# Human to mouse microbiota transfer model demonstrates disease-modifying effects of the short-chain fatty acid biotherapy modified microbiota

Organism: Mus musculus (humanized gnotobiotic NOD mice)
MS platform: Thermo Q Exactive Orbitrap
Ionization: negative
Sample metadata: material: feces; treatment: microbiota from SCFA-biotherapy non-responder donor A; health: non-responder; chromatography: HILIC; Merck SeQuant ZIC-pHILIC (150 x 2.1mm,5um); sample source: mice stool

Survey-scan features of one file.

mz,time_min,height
225.0495,12.15,4.5e5
204.0295,12.17,2.0e6
276.1087,12.17,1.7e6
149.0554,12.17,6.1e5
206.0668,12.17,5.4e5
486.1837,12.17,5.2e5
128.0717,12.17,4.5e5
314.1002,12.17,3.7e5
231.0874,12.18,2.1e6
151.0496,12.18,1.1e6
337.0945,12.18,6.3e5
515.1981,12.18,4.9e5
206.0751,12.18,4.5e5
338.0484,12.18,4.1e5
205.0545,12.18,3.8e5
233.0280,12.18,3.6e5
119.0348,12.20,1.3e6
149.0330,12.20,1.1e6
149.0654,12.20,7.5e5
343.2098,12.20,5.2e5
237.0405,12.20,4.6e5
149.0293,12.20,4.5e5
209.0234,12.20,3.8e5
131.0348,12.21,9.4e5
347.0967,12.21,9.2e5
408.1509,12.21,4.0e5
414.1630,12.21,3.8e5
171.0275,12.23,1.2e6
145.0617,12.23,8.5e5
395.1199,12.23,7.5e5
421.2088,12.23,4.7e5
326.0879,12.23,4.7e5
222.0982,12.24,2.1e6
316.0662,12.24,1.9e6
381.0278,12.24,9.9e5
299.0995,12.24,8.9e5
244.0935,12.24,8.5e5
372.1506,12.24,6.0e5
269.1255,12.24,5.2e5
308.1001,12.24,5.2e5
218.9945,12.24,4.2e5
258.0741,12.24,3.9e5
403.1453,12.24,3.8e5
149.0249,12.26,6.2e5
302.0456,12.26,5.8e5
585.1795,12.26,3.9e5
277.0380,12.26,3.5e5
203.0925,12.27,1.2e6
204.0512,12.27,7.1e5
252.0496,12.27,4.9e5
283.0941,12.27,3.8e5
153.0391,12.29,1.7e6
333.1456,12.29,1.1e6
198.0770,12.29,6.8e5
383.0247,12.29,5.5e5
217.1084,12.29,4.8e5
234.0617,12.29,4.2e5
176.0564,12.30,7.1e5
181.0176,12.30,6.2e5
132.0665,12.30,4.0e5
513.1925,12.30,4.0e5
389.0570,12.32,1.1e6
373.2077,12.32,8.3e5
219.0510,12.32,7.2e5
117.0750,12.32,6.1e5
134.0472,12.32,4.9e5
318.1190,12.32,3.9e5
201.0600,12.32,3.8e5
409.0419,12.33,1.3e6
258.0615,12.33,8.7e5
389.1672,12.33,6.6e5
251.0560,12.33,5.2e5
334.0525,12.33,5.2e5
412.1472,12.33,4.9e5
149.0619,12.33,4.7e5
239.1149,12.35,1.3e6
385.0236,12.35,4.0e5
358.1495,12.35,3.7e5
160.0614,12.36,3.1e6
272.1249,12.36,1.5e6
228.9317,12.36,1.0e6
290.0337,12.36,9.8e5
387.2240,12.36,9.6e5
372.2248,12.36,8.3e5
290.1328,12.36,6.1e5
246.1095,12.36,5.3e5
355.1623,12.36,4.4e5
273.1454,12.36,4.2e5
188.0927,12.36,4.0e5
428.1411,12.38,5.1e5
187.1087,12.39,1.2e6
309.0613,12.39,7.5e5
511.0851,12.39,6.7e5
398.1315,12.39,6.3e5
325.1403,12.39,3.9e5
273.0826,12.39,3.8e5
279.0724,12.39,3.4e5
312.0699,12.41,2.9e6
290.1223,12.41,1.3e6
290.0616,12.41,9.2e5
458.1524,12.41,4.7e5
470.1503,12.41,3.5e5
387.1397,12.42,1.3e6
122.0854,12.42,1.3e6
205.0829,12.42,9.6e5
135.5351,12.42,5.4e5
515.2826,12.42,4.5e5
87.0087,12.42,4.2e5
368.0982,12.42,3.5e5
173.0818,12.44,2.9e6
150.0171,12.44,6.9e5
603.1645,12.44,4.8e5
223.0281,12.44,4.0e5
267.0897,12.44,3.6e5
614.1930,12.45,6.6e5
283.0816,12.45,6.5e5
152.9863,12.45,4.9e5
212.0235,12.45,4.3e5
356.0980,12.45,4.0e5
581.1826,12.47,1.6e6
282.0595,12.47,1.2e6
208.0614,12.47,6.4e5
244.0205,12.47,6.2e5
294.0591,12.47,4.4e5
396.0519,12.47,4.2e5
301.0575,12.47,4.2e5
320.0986,12.48,1.7e6
233.1029,12.48,1.6e6
210.0772,12.48,1.3e6
507.1938,12.48,5.3e5
361.1258,12.50,2.2e6
228.0989,12.50,1.3e6
257.0779,12.50,1.0e6
150.0421,12.50,8.4e5
341.0999,12.50,6.7e5
276.0498,12.50,4.3e5
342.1319,12.50,3.8e5
278.0880,12.51,2.4e6
594.2141,12.51,8.4e5
414.1980,12.51,4.5e5
261.1093,12.51,4.4e5
240.0509,12.51,4.3e5
196.0363,12.51,3.8e5
136.0879,12.53,1.1e6
418.1465,12.53,9.1e5
227.0669,12.53,7.8e5
185.0123,12.53,7.5e5
290.1501,12.53,5.8e5
165.0668,12.53,5.0e5
315.0856,12.53,4.6e5
359.1932,12.53,4.3e5
330.0819,12.53,4.1e5
256.1187,12.53,4.0e5
379.1242,12.53,3.9e5
226.9864,12.53,3.5e5
217.0718,12.54,1.1e6
249.0050,12.54,9.2e5
341.1466,12.54,5.8e5
220.0725,12.54,5.4e5
264.1091,12.54,3.9e5
192.9811,12.54,3.7e5
426.1504,12.54,3.7e5
219.1753,12.54,3.6e5
563.1397,12.56,1.8e6
212.0562,12.56,1.4e6
137.0355,12.56,1.0e6
304.0502,12.56,1.0e6
365.1350,12.56,9.0e5
243.0985,12.56,5.8e5
174.0407,12.56,5.3e5
242.1143,12.56,5.1e5
417.1297,12.56,4.7e5
125.8997,12.56,4.7e5
173.0455,12.56,3.8e5
197.0561,12.57,6.2e5
290.1417,12.57,4.5e5
531.1493,12.57,4.4e5
160.0403,12.57,3.6e5
364.1159,12.57,3.5e5
180.0777,12.59,2.2e6
289.1406,12.59,5.5e5
281.0663,12.59,5.0e5
206.9968,12.59,4.2e5
366.1392,12.59,3.9e5
403.1215,12.59,3.8e5
115.0399,12.59,3.8e5
206.9498,12.60,9.3e5
333.0284,12.60,5.9e5
277.0862,12.60,5.7e5
304.1447,12.60,4.2e5
292.1051,12.62,2.7e6
213.0880,12.62,1.1e6
252.0882,12.62,1.0e6
160.0978,12.62,9.2e5
191.0197,12.62,8.4e5
322.1003,12.62,6.2e5
159.0410,12.62,4.3e5
227.0000,12.62,4.2e5
511.2515,12.62,4.0e5
314.0866,12.62,3.7e5
